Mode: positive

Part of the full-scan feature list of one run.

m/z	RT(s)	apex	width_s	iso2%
218.977	48	4.7e3	9	-
118.122	49	6.3e3	13	-
171.535	49	1.2e4	6	-
152.056	49	9.6e3	8	-
181.026	49	9.3e3	4	-
192.008	49	5.0e3	6	-
113.034	49	1.7e4	5	-
203.007	50	2.0e4	4	-
346.020	50	5.5e3	6	-
347.038	50	4.7e3	6	-
196.987	50	3.9e3	6	-
293.055	50	3.7e3	5	-
162.530	50	8.7e3	5	-
313.050	50	7.6e3	6	-
380.994	50	3.3e3	6	-
231.085	51	1.6e4	3	-
210.018	51	3.8e3	6	-
464.096	51	7.9e3	3	-
301.075	51	3.3e3	11	-
121.064	51	1.1e4	4	-
268.060	51	8.0e3	4	-
250.054	51	5.1e3	4	-
117.057	51	3.4e3	4	-
283.024	51	1.3e4	5	-
118.065	51	1.2e4	3	-
317.997	51	9.2e3	4	-
204.062	52	1.5e4	3	-
401.101	52	1.2e4	3	-
220.026	52	6.6e3	7	-
103.054	52	3.5e3	4	-
109.064	52	3.3e3	4	-
77.038	52	3.3e3	5	-
349.984	52	5.4e3	3	-
130.016	52	3.1e3	8	-
248.149	53	7.9e3	7	-
170.013	54	5.5e3	3	-
279.092	54	7.5e3	4	-
276.072	54	3.3e3	3	-
322.076	54	1.7e4	5	-
360.024	54	1.6e4	6	-
378.033	54	5.4e3	5	-
241.979	54	3.1e3	8	-
344.057	55	1.6e4	5	-
180.516	55	1.1e4	5	-
304.065	55	6.5e3	5	-
286.051	55	4.0e3	4	-
419.060	55	3.6e3	7	-
323.085	55	3.5e3	6	-
189.522	55	9.0e3	6	-
189.006	55	5.7e3	4	-
233.046	55	4.2e3	3	-
300.008	55	4.2e3	2	-
200.077	55	3.4e3	3	-
195.961	57	4.3e3	2	-
236.995	57	3.8e3	5	-
272.936	57	3.8e3	11	-
126.995	57	3.4e3	7	-
182.986	57	3.4e3	7	-
118.123	58	5.4e3	4	-
220.023	58	4.5e3	4	-
218.977	58	3.7e3	4	-
241.976	58	3.3e3	5	-
318.015	60	4.3e3	3	-
301.143	60	1.7e4	3	-
347.150	60	1.6e4	3	4
234.065	60	9.4e3	4	-
200.078	60	7.6e3	3	-
275.090	60	6.6e3	4	-
385.092	60	4.5e3	2	-
454.216	60	3.5e3	3	-
359.041	60	3.5e3	4	-
292.083	60	3.4e3	4	-
238.036	60	3.2e3	3	-
432.237	60	1.4e4	3	-
319.152	60	1.3e4	2	-
470.184	60	1.1e4	3	-
399.109	60	8.7e3	2	-
364.139	60	6.4e3	3	-
360.180	60	4.8e3	4	-
217.056	60	4.7e3	3	-
232.026	60	4.0e3	4	-
403.103	60	3.6e3	3	-
233.043	61	8.9e3	4	-
300.007	61	8.3e3	4	-
327.054	61	3.3e3	4	-
77.038	61	1.7e4	2	-
198.939	61	1.6e4	1	-
350.834	61	1.0e4	2	-
231.908	61	9.6e3	16	-
259.992	61	9.3e3	2	-
91.053	61	9.0e3	2	-
158.961	65	7.4e3	26	-
257.975	65	5.9e3	10	-
189.007	66	5.2e3	3	-
301.075	66	3.3e3	50	-
203.037	67	7.3e3	4	-
185.022	67	5.4e3	7	-
216.086	67	3.2e3	4	-
272.933	67	4.4e3	6	-
126.990	67	4.3e3	14	-
279.910	67	3.2e3	2	-
112.006	68	5.0e3	76	-
289.926	68	3.9e3	11	-
257.979	68	5.9e3	2	-
195.961	68	4.8e3	8	-
218.974	69	4.7e3	9	-
257.975	69	6.8e3	10	-
145.001	69	3.6e3	9	-
167.549	69	3.3e3	15	-
111.010	69	4.7e3	77	-
273.955	70	1.3e4	19	-
175.047	70	4.3e3	5	-
241.983	70	3.2e3	4	-
255.010	71	3.6e3	21	-
236.995	71	3.9e3	3	-
145.006	71	3.4e3	8	-
218.977	71	4.4e3	9	-
447.219	72	3.8e3	7	-
159.968	72	1.1e4	76	-
126.994	72	3.9e3	3	-
130.966	73	1.5e4	78	-
236.999	73	4.2e3	4	-
272.933	73	4.8e3	7	-
239.966	73	4.1e3	30	-
218.974	74	4.5e3	7	-
307.906	74	3.5e3	50	-
274.965	74	3.4e3	11	-
136.062	74	8.7e3	5	-
185.563	74	3.3e3	5	-
268.103	75	1.9e4	4	-
273.955	75	1.3e4	4	-
232.927	75	6.4e3	39	-
153.065	75	3.4e3	4	-
290.085	75	6.0e3	5	-
137.968	75	3.6e3	3	-
236.995	76	4.1e3	3	-
241.979	76	3.3e3	3	-
272.936	76	4.8e3	3	-
357.075	76	3.8e3	22	-
297.107	76	4.2e3	5	-
218.148	77	1.4e4	4	-
185.115	78	6.1e3	17	-
289.927	78	4.0e3	41	-
255.010	79	3.5e3	6	-
255.945	80	8.9e3	16	-
231.907	80	5.5e3	13	-
220.166	80	3.6e3	35	-
218.977	80	4.5e3	6	-
195.965	81	4.6e3	3	-
216.086	81	3.1e3	11	-
241.976	82	3.3e3	3	-
274.965	82	3.4e3	6	-
218.974	83	4.3e3	5	-
236.995	83	3.9e3	4	-
129.979	83	4.0e3	24	-
137.971	83	3.5e3	7	-
130.016	84	3.4e3	6	-
186.049	85	3.5e3	4	-
257.979	85	6.4e3	5	-
176.555	85	4.4e3	75	-
218.977	85	3.9e3	2	-
306.080	87	6.4e3	6	-
239.966	87	3.6e3	9	-
152.056	88	1.9e4	6	-
229.152	88	5.2e3	4	-
371.051	88	4.8e3	6	-
284.099	88	3.6e3	5	-
220.999	88	1.1e4	6	-
353.040	88	1.4e4	6	7
159.027	88	1.2e4	7	-
272.936	88	5.1e3	3	-
119.034	88	3.9e3	6	-
231.907	89	5.5e3	3	-
198.940	91	1.6e4	1	-
77.037	91	1.5e4	2	-
188.919	91	1.4e4	2	-
88.021	91	1.1e4	1	-
350.836	91	1.0e4	2	-
231.907	91	1.0e4	13	-
220.875	91	9.5e3	3	-
100.111	91	8.5e3	2	-
151.035	91	7.4e3	53	-
458.864	91	5.0e3	3	-
86.096	91	3.9e3	2	-
220.023	92	6.2e3	32	-
272.936	92	5.0e3	3	-
218.974	92	4.6e3	6	-
182.985	92	4.3e3	51	-
129.979	92	3.9e3	10	-
325.915	92	3.4e3	43	-
236.999	92	4.0e3	2	-
357.077	92	3.6e3	21	-
261.898	92	3.4e3	45	-
195.961	93	4.8e3	17	-
255.010	93	4.3e3	3	-
218.151	93	1.2e4	33	-
185.114	93	5.8e3	10	-
195.965	94	4.5e3	3	-
146.976	94	3.2e3	41	-
332.192	94	3.1e3	8	-
218.974	95	4.9e3	3	-
126.994	95	3.8e3	3	-
101.950	95	3.7e3	71	-
274.965	97	3.3e3	6	-
279.910	98	3.7e3	28	-
218.974	99	4.2e3	5	-
235.049	99	4.1e3	3	-
255.010	99	3.9e3	4	-
126.994	100	4.0e3	3	-
215.092	100	7.2e3	136	-
257.975	100	6.9e3	3	-
130.016	100	4.0e3	13	-
239.966	100	3.5e3	8	-
257.979	101	6.4e3	3	-
218.977	101	4.5e3	8	-
272.933	101	5.0e3	6	-
274.965	101	3.6e3	3	-
185.559	103	3.8e3	51	-
273.955	103	1.4e4	36	-
177.953	103	8.1e3	64	-
290.945	103	9.3e3	53	-
257.979	103	7.6e3	10	-
187.056	103	6.3e3	51	-
195.960	103	5.1e3	9	-
255.006	103	3.2e3	3	-
220.023	103	7.6e3	18	-
231.904	104	5.2e3	2	-
220.166	104	3.5e3	13	-
118.122	105	1.1e4	49	-
203.034	105	9.9e3	51	-
236.999	105	3.9e3	3	-
241.979	105	3.5e3	8	-
162.007	106	4.7e3	53	-
134.117	106	1.3e4	8	-
123.053	106	1.3e4	3	-
79.018	106	8.4e3	52	-
293.075	106	5.5e3	3	-
272.936	106	4.7e3	2	-
218.977	106	4.0e3	1	-
274.965	106	3.8e3	3	-
231.907	107	5.5e3	3	-
272.017	107	3.3e3	3	-
255.562	107	3.5e3	2	-
453.123	108	1.5e4	3	-
431.139	108	1.5e4	3	4
469.092	108	4.3e3	3	-
515.093	108	3.4e3	3	-
310.674	109	4.1e3	3	-
363.125	109	3.5e3	3	-
310.931	109	3.1e3	3	-
160.987	109	1.5e4	53	-
218.974	109	4.6e3	4	-
413.893	109	3.4e3	3	-
255.945	109	9.0e3	7	-
417.202	109	8.9e3	2	-
126.991	109	4.7e3	17	-
291.120	109	3.5e3	1	-
246.206	110	5.2e3	3	-
272.933	110	4.9e3	6	-
340.187	110	3.5e3	2	-
192.066	110	6.0e3	3	-
209.092	110	3.7e3	3	-
146.060	110	3.5e3	2	-
274.965	110	3.6e3	4	-
279.096	111	2.0e4	3	24
167.013	111	9.1e3	52	-
455.176	111	5.5e3	3	-
299.580	111	5.5e3	2	-
522.255	111	2.0e4	2	-
244.165	111	1.9e4	2	-
351.164	111	1.9e4	2	-
280.605	111	1.5e4	2	-
505.235	111	8.5e3	3	-
359.190	111	7.6e3	2	-
370.140	111	5.3e3	2	-
255.010	111	3.4e3	4	-
328.639	112	8.5e3	2	-
272.936	112	4.9e3	4	-
126.995	112	4.1e3	3	-
218.977	112	4.0e3	3	-
184.003	112	6.9e3	53	-
320.653	112	5.0e3	2	-
346.034	112	1.0e4	2	-
355.038	112	8.0e3	2	-
136.062	112	7.9e3	2	-
542.069	112	6.7e3	2	-
413.202	112	5.2e3	4	-
653.112	112	4.2e3	2	-
236.999	112	4.1e3	9	-
112.050	113	7.6e3	2	-
405.700	113	4.8e3	2	-
247.167	113	3.9e3	2	-
124.087	113	3.7e3	14	-
152.056	113	1.5e4	2	-
354.029	113	8.2e3	2	-
153.040	113	6.1e3	2	-
241.976	113	3.2e3	4	-
669.105	113	6.4e3	2	-
322.688	113	5.3e3	2	-
479.575	113	4.5e3	2	-
210.051	114	4.4e3	3	-
402.272	114	3.6e3	2	-
254.161	114	3.2e3	3	-
119.073	114	1.7e4	2	-
131.049	114	1.7e4	2	-
434.212	114	1.5e4	2	-
93.069	114	1.5e4	2	-
77.038	114	1.4e4	2	-
204.033	114	1.2e4	2	-
333.990	114	1.1e4	3	-
572.135	114	1.1e4	2	-
302.000	114	1.0e4	2	-
234.059	114	8.4e3	2	-
263.071	114	7.3e3	2	-
302.459	114	6.9e3	2	-
391.091	114	6.8e3	2	-
453.065	114	6.4e3	2	-
117.057	114	5.8e3	2	-
272.021	114	4.3e3	3	-
388.082	114	3.7e3	2	-
352.002	114	3.6e3	3	-
654.097	114	3.6e3	3	-
107.049	114	3.5e3	3	-
445.203	114	3.3e3	3	-
467.078	114	3.2e3	2	-
267.029	114	1.8e4	3	-
188.066	114	1.2e4	3	-
453.186	114	5.2e3	2	-
534.186	114	4.1e3	2	-
281.110	115	4.7e3	3	-
246.206	115	3.3e3	2	-
350.117	115	5.1e3	3	-
372.101	115	1.5e4	2	-
495.166	116	1.3e4	2	-
614.967	116	6.4e3	3	-
470.965	116	4.4e3	2	-
461.977	116	9.6e3	3	-
462.230	116	4.6e3	1	-
471.216	116	4.0e3	3	-
244.165	116	5.0e3	2	-
336.069	116	4.7e3	2	-
472.280	116	3.2e3	2	-
357.249	116	3.1e3	2	-
483.269	117	5.7e3	3	-
533.730	117	3.6e3	2	-
510.735	117	3.3e3	2	-
231.904	117	5.0e3	3	-
483.277	117	4.0e3	2	-
301.071	117	3.9e3	7	-
240.102	118	7.8e3	2	-
279.092	118	6.9e3	2	-
220.023	118	3.8e3	9	-
250.093	118	1.9e4	2	-
488.237	118	8.8e3	3	-
348.846	118	7.4e3	2	-
136.061	118	7.3e3	3	-
272.163	118	4.4e3	2	-
145.001	118	3.2e3	10	-
488.231	118	8.5e3	2	-
574.126	118	6.2e3	2	-
403.716	118	4.4e3	2	-
350.212	119	6.5e3	3	-
305.084	119	4.3e3	2	-
341.207	119	4.2e3	3	-
590.124	119	3.8e3	2	-
116.052	119	3.5e3	8	-
306.545	119	3.3e3	2	-
395.208	119	4.1e3	2	-
255.010	119	3.2e3	10	-
266.160	119	4.4e3	2	-
509.216	119	3.6e3	2	-
572.266	120	3.4e3	2	-
195.960	120	3.3e3	5	-
221.090	120	4.6e3	3	-
359.540	120	4.3e3	1	-
129.978	120	4.1e3	32	-
414.731	120	8.0e3	2	-
272.169	120	5.7e3	4	-
364.877	120	5.3e3	2	-
176.554	120	4.7e3	69	-
381.699	121	1.3e4	2	-
515.763	121	4.0e3	2	-
548.737	121	3.5e3	2	-
198.939	121	1.6e4	1	-
88.022	121	1.3e4	2	-
100.112	121	1.2e4	1	-
231.907	121	1.0e4	7	-
77.038	121	9.3e3	1	-
318.881	121	9.2e3	4	-
259.989	121	8.3e3	2	-
423.136	121	4.9e3	1	-
86.096	121	4.4e3	2	-
255.945	121	1.1e4	7	-
236.070	121	8.9e3	5	-
126.990	121	4.9e3	48	-
272.676	122	1.9e4	2	-
630.345	122	1.5e4	2	-
332.192	122	1.3e4	2	-
302.674	122	9.0e3	2	-
291.646	122	7.4e3	2	-
